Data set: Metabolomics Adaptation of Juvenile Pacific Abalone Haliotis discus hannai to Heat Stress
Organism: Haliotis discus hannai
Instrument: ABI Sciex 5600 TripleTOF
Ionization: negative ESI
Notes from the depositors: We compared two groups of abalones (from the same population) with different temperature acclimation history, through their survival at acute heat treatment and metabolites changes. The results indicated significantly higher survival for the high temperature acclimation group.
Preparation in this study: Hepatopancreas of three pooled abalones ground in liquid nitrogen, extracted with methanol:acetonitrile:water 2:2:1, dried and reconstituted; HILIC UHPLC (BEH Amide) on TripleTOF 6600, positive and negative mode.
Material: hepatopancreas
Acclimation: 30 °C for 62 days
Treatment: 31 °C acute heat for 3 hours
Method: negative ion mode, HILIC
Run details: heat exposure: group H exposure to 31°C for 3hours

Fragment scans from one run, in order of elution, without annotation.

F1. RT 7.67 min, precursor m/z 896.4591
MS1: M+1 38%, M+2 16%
Abundant (over 50%)	592.237
Less abundant (15 to 50%)	142.047; 174.082; 176.023; 204.076; 260.187; 313.028; 320.081; 396.022; 455.020; 476.073; 505.095; 514.121; 527.113; 559.266; 816.254; 852.423; 857.251

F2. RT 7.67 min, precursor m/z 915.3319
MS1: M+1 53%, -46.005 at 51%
Abundant (over 50%)	896.448
Less abundant (15 to 50%)	120.971; 204.022; 274.112; 279.349; 390.066; 478.167; 485.091; 572.104; 581.225; 595.244; 696.234; 705.080; 735.248; 747.277; 800.229; 896.284; 897.235

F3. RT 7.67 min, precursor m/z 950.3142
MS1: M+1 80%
Abundant (over 50%)	915.291
Less abundant (15 to 50%)	61.985; 115.015; 165.000; 283.023; 292.205; 313.130; 326.039; 358.231; 398.069; 439.038; 448.270; 455.139; 496.103; 503.155; 509.432; 890.253; 932.196

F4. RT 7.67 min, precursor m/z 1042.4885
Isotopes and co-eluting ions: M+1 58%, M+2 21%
Abundant (over 50%)	821.349; 878.330
Less abundant (15 to 50%)	372.052; 421.070; 462.043; 475.439; 505.105; 584.591; 589.160; 597.990; 645.061; 650.028; 657.264; 688.694; 689.185; 701.298; 726.230; 950.265

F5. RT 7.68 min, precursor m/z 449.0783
Abundant (over 50%)	61.993; 87.009; 226.820
Less abundant (15 to 50%)	71.020; 78.920; 85.029; 89.027; 103.038; 175.026; 223.804; 224.006; 224.212; 225.898; 226.010; 226.177; 228.092; 311.139; 386.248

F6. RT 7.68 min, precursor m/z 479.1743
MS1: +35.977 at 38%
Abundant (over 50%)	113.021; 126.054; 145.097; 241.111; 303.120
Less abundant (15 to 50%)	61.986; 83.050; 87.010; 102.999; 108.991; 111.032; 114.051; 114.998; 197.126; 229.116; 285.119; 380.144; 391.177

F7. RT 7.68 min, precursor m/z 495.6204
Abundant (over 50%)	85.030; 87.007; 126.016; 144.029; 157.014; 175.027; 193.044; 264.083; 320.064; 422.089
Less abundant (15 to 50%)	103.037; 113.021; 115.003; 124.007; 131.038; 246.050; 291.027; 300.043

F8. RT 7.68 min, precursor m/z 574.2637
Abundant (over 50%)	511.340; 534.155
Less abundant (15 to 50%)	61.990; 100.986; 131.031; 138.969; 141.019; 170.075; 225.006; 237.084; 262.066; 264.078; 278.117; 309.149; 427.156; 453.175; 512.167; 514.051

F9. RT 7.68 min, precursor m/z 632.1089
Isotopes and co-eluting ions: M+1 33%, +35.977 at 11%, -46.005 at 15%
Abundant (over 50%)	173.014; 282.024; 569.385
Less abundant (15 to 50%)	41.999; 59.012; 85.028; 87.006; 113.024; 124.008; 126.105; 141.008; 154.997; 331.020; 507.043; 550.142; 574.221; 614.202; 623.207

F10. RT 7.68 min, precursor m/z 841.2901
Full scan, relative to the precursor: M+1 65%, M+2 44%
Abundant (over 50%)	141.018; 154.985; 174.107; 198.991; 211.102; 275.093; 290.122; 324.117; 331.022; 429.952; 435.066; 517.169; 521.091; 521.223; 569.388; 619.214; 781.058; 823.207

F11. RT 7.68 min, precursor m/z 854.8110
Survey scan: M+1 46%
Abundant (over 50%)	101.030; 218.006; 259.022; 294.046; 325.178; 385.191; 467.145; 469.039; 504.174; 531.200; 609.007; 793.934; 794.251; 794.987; 795.233; 841.211; 841.435; 845.860

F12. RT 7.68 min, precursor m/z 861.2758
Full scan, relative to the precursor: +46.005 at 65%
Abundant (over 50%)	341.102; 781.749
Less abundant (15 to 50%)	61.989; 133.048; 141.023; 154.995; 176.027; 264.085; 273.039; 287.078; 288.083; 291.058; 341.991; 351.057; 359.126; 381.041; 665.211; 855.254

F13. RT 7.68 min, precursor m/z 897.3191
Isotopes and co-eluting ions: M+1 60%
Abundant (over 50%)	837.047; 861.202
Less abundant (15 to 50%)	113.024; 175.026; 256.029; 282.026; 369.077; 407.864; 409.120; 417.404; 419.218; 428.176; 429.212; 453.083; 473.068; 593.237; 837.303; 861.376

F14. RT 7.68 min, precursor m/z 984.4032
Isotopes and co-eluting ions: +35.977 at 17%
Abundant (over 50%)	512.192; 613.262; 897.308
Less abundant (15 to 50%)	61.992; 88.041; 124.998; 196.074; 220.002; 304.016; 382.128; 391.166; 459.088; 482.072; 497.049; 499.094; 760.261; 940.337; 944.737

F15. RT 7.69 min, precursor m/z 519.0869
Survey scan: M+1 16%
Abundant (over 50%)	61.988; 78.916; 313.016; 373.040; 456.301; 483.313
Less abundant (15 to 50%)	80.968; 94.028; 115.007; 124.008; 157.012; 175.031; 250.999; 271.006; 295.003; 353.146; 475.148; 500.857

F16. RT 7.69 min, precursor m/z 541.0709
Abundant (over 50%)	316.984; 373.024
Less abundant (15 to 50%)	61.992; 78.960; 79.953; 96.971; 113.028; 114.998; 132.911; 139.019; 140.037; 141.016; 154.047; 157.014; 159.030; 170.044; 190.033; 444.864

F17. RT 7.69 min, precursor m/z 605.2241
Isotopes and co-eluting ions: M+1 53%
Abundant (over 50%)	545.182
Less abundant (15 to 50%)	85.031; 113.025; 119.030; 147.035; 152.985; 161.046; 175.027; 179.048; 184.056; 185.049; 383.115; 389.054; 462.914; 484.163; 541.255; 542.348; 561.219

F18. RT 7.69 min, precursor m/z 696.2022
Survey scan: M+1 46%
Abundant (over 50%)	326.182
Less abundant (15 to 50%)	80.966; 113.024; 141.016; 161.053; 175.031; 191.055; 208.030; 220.025; 241.117; 244.123; 264.012; 282.040; 325.185; 497.140; 545.172; 571.140; 636.152

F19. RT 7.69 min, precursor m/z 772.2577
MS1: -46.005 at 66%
Abundant (over 50%)	166.011; 709.484
Less abundant (15 to 50%)	59.015; 259.017; 278.092; 372.047; 374.059; 401.129; 403.141; 420.116; 430.902; 454.148; 472.958; 475.182; 566.930; 571.170; 576.017; 696.454

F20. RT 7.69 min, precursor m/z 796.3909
Abundant (over 50%)	311.166; 337.014; 391.130; 412.164; 439.115; 447.884; 469.173; 510.937; 543.255; 545.159; 574.278; 581.812; 588.213; 600.085; 604.928; 709.450; 736.168; 772.215

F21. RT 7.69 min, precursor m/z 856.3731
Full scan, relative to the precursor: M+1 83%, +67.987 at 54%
Abundant (over 50%)	812.289
Less abundant (15 to 50%)	59.014; 179.051; 311.179; 335.131; 336.076; 352.093; 382.147; 416.042; 435.134; 439.133; 484.111; 493.035; 501.109; 519.040; 547.301; 752.211; 796.288

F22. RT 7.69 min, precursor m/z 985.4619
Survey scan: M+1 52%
Abundant (over 50%)	856.302; 941.371
Less abundant (15 to 50%)	204.991; 214.067; 219.071; 279.025; 282.031; 370.077; 460.685; 485.026; 486.931; 513.185; 574.234; 614.234; 821.310; 856.191; 945.286; 982.346

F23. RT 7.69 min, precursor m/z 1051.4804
Abundant (over 50%)	985.419
Less abundant (15 to 50%)	113.001; 141.019; 202.056; 225.084; 241.037; 331.045; 369.136; 448.050; 476.095; 521.162; 546.059; 547.071; 554.031; 986.328; 1011.314; 1011.708; 1033.421

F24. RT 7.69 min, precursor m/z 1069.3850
Abundant (over 50%)	1051.443
Less abundant (15 to 50%)	61.989; 259.003; 279.135; 330.894; 373.124; 467.075; 505.128; 514.182; 579.104; 607.218; 619.193; 649.312; 743.338; 775.135; 825.233; 1009.268; 1051.256

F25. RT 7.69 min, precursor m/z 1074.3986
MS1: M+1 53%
Abundant (over 50%)	46.995; 118.967; 124.002; 141.014; 234.058; 240.088; 275.144; 485.082; 494.262; 510.057; 535.155; 570.073; 587.187; 664.226; 738.011; 744.327; 787.378; 1069.267

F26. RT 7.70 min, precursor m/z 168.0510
Abundant (over 50%)	78.960
Less abundant (15 to 50%)	71.016; 120.944; 123.009

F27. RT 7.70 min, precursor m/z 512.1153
Abundant (over 50%)	61.986; 273.027; 333.052; 452.335
Less abundant (15 to 50%)	59.016; 71.012; 85.029; 87.007; 89.024; 96.960; 101.014; 109.023; 115.039; 157.014; 175.027; 336.062; 408.142; 467.059

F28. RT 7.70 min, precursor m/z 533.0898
Abundant (over 50%)	80.915
Less abundant (15 to 50%)	61.993; 470.287; 493.081; 512.243; 515.100
Low abundance (up to 15%)	45.993; 78.921; 83.051; 86.028; 87.011; 114.021; 119.030; 131.036; 141.029; 152.995; 161.047; 163.045

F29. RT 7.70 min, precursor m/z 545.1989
Abundant (over 50%)	61.986
Less abundant (15 to 50%)	72.991; 80.914; 97.028; 110.977; 125.032; 149.042; 175.024; 217.006; 299.009; 351.012; 380.969; 419.042; 482.309; 485.007; 501.177; 527.149; 545.198

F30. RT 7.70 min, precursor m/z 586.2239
Abundant (over 50%)	280.066
Less abundant (15 to 50%)	114.028; 116.932; 128.031; 135.023; 154.047; 157.056; 175.014; 196.976; 205.976; 218.010; 244.089; 254.078; 272.078; 328.134; 545.185; 568.051; 568.198

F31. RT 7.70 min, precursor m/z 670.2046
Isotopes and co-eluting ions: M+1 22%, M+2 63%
Abundant (over 50%)	73.097; 96.958; 102.005; 141.009; 154.059; 170.044; 182.033; 186.026; 200.049; 203.015; 209.034; 218.018; 234.049; 242.986; 393.153; 437.138; 586.281; 609.998

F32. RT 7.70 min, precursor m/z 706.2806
Abundant (over 50%)	341.107; 539.223; 545.162; 670.164
Less abundant (15 to 50%)	72.992; 100.039; 161.044; 179.047; 298.147; 312.104; 443.126; 555.216; 556.103; 585.961; 605.166; 646.211; 646.743; 697.273

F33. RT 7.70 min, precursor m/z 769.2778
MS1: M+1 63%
Abundant (over 50%)	61.990
Less abundant (15 to 50%)	161.035; 168.043; 183.077; 209.063; 262.081; 295.001; 318.148; 333.086; 545.172; 587.170; 605.180; 649.126; 663.059; 673.194; 706.178; 725.268; 733.154

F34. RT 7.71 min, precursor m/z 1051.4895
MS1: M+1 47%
Abundant (over 50%)	87.894; 396.104; 443.146; 448.904; 504.177; 513.137; 567.137; 570.062; 579.293; 603.187; 707.276; 757.168; 769.249; 769.425; 800.162; 812.224; 812.905; 1033.416

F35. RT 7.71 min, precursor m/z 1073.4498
Abundant (over 50%)	1051.401
Less abundant (15 to 50%)	41.049; 43.027; 61.988; 396.073; 429.302; 575.942; 586.193; 617.068; 649.244; 733.973; 763.294; 771.601; 1013.102; 1013.267; 1020.262; 1033.813; 1043.782

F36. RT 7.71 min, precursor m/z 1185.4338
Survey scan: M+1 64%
Abundant (over 50%)	45.074; 176.042; 203.027; 325.076; 425.093; 588.202; 628.155; 674.237; 721.213; 745.208; 755.174; 860.723; 864.223; 938.363; 1009.312; 1073.378; 1123.348; 1141.232

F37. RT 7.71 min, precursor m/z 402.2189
Abundant (over 50%)	61.990
Less abundant (15 to 50%)	45.993; 62.987; 78.956; 79.955; 96.963; 97.956; 101.024; 110.998; 114.091; 127.067; 128.034; 137.036; 140.011; 145.063; 169.041; 200.051; 227.112

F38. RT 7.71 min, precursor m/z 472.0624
Abundant (over 50%)	61.988; 409.261
Less abundant (15 to 50%)	74.022; 78.960; 114.018; 138.020; 141.014; 155.069; 156.057; 167.021; 169.063; 181.058; 182.029; 193.057; 245.019; 268.131; 271.879; 298.144

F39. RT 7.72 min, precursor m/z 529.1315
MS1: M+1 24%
Abundant (over 50%)	61.989; 201.014; 467.317
Less abundant (15 to 50%)	111.005; 113.019; 115.007; 141.016; 143.068; 175.025; 185.973; 187.015; 193.036; 203.009; 271.073; 326.037; 355.081; 364.923; 454.957

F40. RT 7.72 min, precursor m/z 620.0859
Abundant (over 50%)	620.081
Less abundant (15 to 50%)	113.015; 124.011; 175.014; 280.096; 283.018; 286.052; 291.041; 293.181; 300.050; 380.021; 402.994; 455.074; 457.147; 460.012; 495.108; 529.284; 559.017

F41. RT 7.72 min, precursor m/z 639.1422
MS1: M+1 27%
Abundant (over 50%)	417.042
Less abundant (15 to 50%)	110.036; 127.020; 130.049; 191.020; 253.219; 268.071; 271.001; 278.980; 284.059; 311.126; 313.023; 319.061; 320.999; 338.993; 507.046; 620.091; 620.196

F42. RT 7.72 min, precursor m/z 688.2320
Abundant (over 50%)	450.164; 468.174
Less abundant (15 to 50%)	175.031; 246.063; 257.161; 272.092; 300.057; 307.106; 312.081; 366.126; 382.125; 494.130; 508.059; 511.124; 512.176; 521.678; 639.111; 648.689

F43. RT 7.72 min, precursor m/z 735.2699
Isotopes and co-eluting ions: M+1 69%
Abundant (over 50%)	73.031; 131.034; 155.056; 249.085; 257.048; 260.072; 349.072; 361.115; 400.783; 411.205; 412.047; 415.133; 417.203; 420.770; 472.001; 497.961; 511.035; 514.025

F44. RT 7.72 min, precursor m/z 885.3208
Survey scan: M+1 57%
Abundant (over 50%)	323.098; 503.164; 587.170; 665.218
Less abundant (15 to 50%)	221.054; 341.120; 351.091; 443.132; 531.141; 545.172; 605.163; 693.212; 709.217; 735.218; 797.251; 825.248; 867.154; 867.349

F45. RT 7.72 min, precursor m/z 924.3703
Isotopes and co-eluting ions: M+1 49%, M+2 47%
Abundant (over 50%)	665.189; 885.529
Less abundant (15 to 50%)	61.988; 323.100; 413.120; 467.135; 477.166; 479.139; 502.027; 503.158; 505.137; 774.043; 782.212; 787.508; 802.270; 804.162; 864.248; 885.245

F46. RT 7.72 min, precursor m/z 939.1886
Abundant (over 50%)	502.197
Less abundant (15 to 50%)	96.954; 311.096; 375.138; 430.132; 445.157; 468.518; 486.122; 503.227; 514.213; 525.128; 747.212; 777.256; 782.896; 815.800; 879.293; 895.388; 924.267

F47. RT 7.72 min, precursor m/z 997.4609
Abundant (over 50%)	479.145
Less abundant (15 to 50%)	258.011; 273.087; 305.090; 335.097; 476.067; 540.140; 561.082; 645.850; 661.230; 728.174; 747.220; 754.012; 763.359; 778.648; 917.239; 939.130; 939.384

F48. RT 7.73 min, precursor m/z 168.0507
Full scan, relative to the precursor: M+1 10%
Abundant (over 50%)	40.019; 78.958
Less abundant (15 to 50%)	68.019; 74.016; 79.957; 121.942; 149.967

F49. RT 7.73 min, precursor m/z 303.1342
Abundant (over 50%)	61.995; 70.027; 81.038; 95.024; 114.051; 126.056; 131.088; 135.081; 145.092; 150.010; 158.960; 198.955; 211.139; 223.142; 238.868; 256.294

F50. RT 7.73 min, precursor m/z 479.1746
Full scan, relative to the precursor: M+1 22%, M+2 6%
Abundant (over 50%)	87.007; 113.021; 145.099; 175.022; 303.123
Less abundant (15 to 50%)	72.992; 115.001; 126.054; 241.113; 259.128
Low abundance (up to 15%)	85.029; 114.055; 157.005; 173.090; 217.005; 229.122; 285.105; 321.136

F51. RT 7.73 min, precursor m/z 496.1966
Abundant (over 50%)	87.009; 145.097; 157.010; 175.029
Less abundant (15 to 50%)	61.995; 103.041; 113.034; 115.006; 144.022; 193.030; 214.073; 215.086; 241.111; 264.067; 303.115; 320.064; 351.052; 354.013

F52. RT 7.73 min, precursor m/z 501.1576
Abundant (over 50%)	263.106; 281.026; 325.104; 355.029; 465.309
Less abundant (15 to 50%)	59.021; 61.988; 72.995; 128.034; 146.046; 175.022; 229.118; 243.098; 251.095; 257.085; 307.084; 327.180; 372.131

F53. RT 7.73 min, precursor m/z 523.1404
Abundant (over 50%)	115.006; 175.022; 265.150
Less abundant (15 to 50%)	87.005; 157.017; 165.042; 167.026; 172.069; 182.988; 193.038; 216.996; 303.086; 325.091; 358.974; 385.169; 439.301; 501.162; 505.153

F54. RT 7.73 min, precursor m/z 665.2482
Abundant (over 50%)	161.042; 341.115; 425.128; 545.166
Less abundant (15 to 50%)	59.017; 95.013; 97.032; 101.026; 113.025; 125.028; 179.061; 217.000; 323.098; 360.085; 383.114; 443.129; 523.098; 587.180

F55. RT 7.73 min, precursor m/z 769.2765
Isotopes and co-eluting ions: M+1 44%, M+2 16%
Abundant (over 50%)	115.001; 141.013; 179.063; 193.067; 231.096; 248.066; 271.087; 289.014; 304.016; 311.159; 319.102; 339.200; 341.123; 361.987; 364.123; 425.131; 644.198; 751.225

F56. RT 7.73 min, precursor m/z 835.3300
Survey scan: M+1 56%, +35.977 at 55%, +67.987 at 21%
Abundant (over 50%)	688.039
Less abundant (15 to 50%)	72.990; 141.018; 160.061; 197.059; 221.071; 239.023; 252.058; 351.186; 364.840; 409.108; 444.138; 483.140; 631.242; 689.060; 769.234; 769.433; 813.290

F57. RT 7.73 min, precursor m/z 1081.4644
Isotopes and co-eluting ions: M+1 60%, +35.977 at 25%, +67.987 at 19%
Abundant (over 50%)	156.998; 282.021; 479.160; 484.209; 549.061; 646.987; 653.092; 829.113; 835.165; 835.295; 835.449; 871.008; 882.179; 913.537; 914.123; 927.556; 935.817; 1050.304

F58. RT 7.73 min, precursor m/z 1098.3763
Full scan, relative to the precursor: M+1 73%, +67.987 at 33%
Abundant (over 50%)	49.052; 1081.474
Less abundant (15 to 50%)	125.037; 179.059; 323.075; 520.931; 551.286; 551.570; 643.906; 674.216; 706.216; 711.262; 717.163; 724.361; 764.211; 796.248; 818.537; 870.137

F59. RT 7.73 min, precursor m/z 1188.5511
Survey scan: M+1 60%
Abundant (over 50%)	1098.306
Less abundant (15 to 50%)	162.191; 364.115; 523.117; 634.986; 816.210; 836.112; 908.400; 910.303; 917.815; 920.081; 925.058; 967.458; 1005.807; 1006.957; 1076.954; 1097.379; 1098.427

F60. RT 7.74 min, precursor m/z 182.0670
Abundant (over 50%)	78.961
Less abundant (15 to 50%)	42.000; 60.021; 61.990; 68.018; 73.992; 79.952; 81.951; 96.954
